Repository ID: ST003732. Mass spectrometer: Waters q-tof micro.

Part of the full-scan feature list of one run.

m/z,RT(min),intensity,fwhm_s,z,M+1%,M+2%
789.144,5.35,1.5e4,2,-,-,-
789.291,5.35,1.2e4,2,1,24,-
810.602,5.35,1.1e5,8,-,-,-
759.640,5.37,5.1e4,3,-,-,-
778.578,5.37,2.2e4,3,1,50,-
826.577,5.37,1.8e4,5,1,53,-
760.626,5.38,6.7e4,5,1,42,-
798.640,5.38,1.3e5,3,1,51,17
824.653,5.38,4.7e4,3,1,51,18
785.655,5.39,4.7e4,3,1,63,18
820.623,5.39,1.2e4,3,1,54,-
836.616,5.39,3.2e4,4,1,54,-
734.608,5.39,9.2e4,2,1,45,11
609.595,5.39,1.6e4,2,1,52,13
822.629,5.40,4.8e4,2,1,60,-
840.649,5.40,7.5e4,8,1,54,18
822.609,5.42,3.3e4,2,-,-,-
780.592,5.44,3.0e4,3,1,52,-
754.576,5.44,1.0e5,2,1,46,16
772.587,5.44,6.8e4,3,1,50,25
848.652,5.44,2.9e4,2,1,56,28
742.537,5.46,7.0e4,4,1,45,12
720.555,5.47,1.9e6,3,1,40,10
579.535,5.47,1.5e5,3,1,41,9
720.825,5.47,2.2e4,2,-,-,-
605.551,5.48,6.5e4,3,1,43,11
866.665,5.48,3.1e4,10,1,54,-
746.570,5.49,1.0e6,3,1,42,11
824.651,5.49,5.1e4,4,1,53,17
776.616,5.49,3.3e4,5,1,49,-
768.553,5.50,5.1e4,3,1,45,13
475.415,5.50,2.3e4,2,1,31,-
548.504,5.50,1.2e4,2,1,37,-
787.667,5.51,2.3e4,3,-,-,-
848.653,5.52,1.3e4,3,-,-,-
798.629,5.52,4.4e4,3,-,-,-
785.654,5.52,2.6e4,3,1,60,-
756.592,5.54,1.7e4,3,1,43,18
780.591,5.54,1.5e5,2,1,50,17
828.650,5.54,4.7e4,4,1,53,19
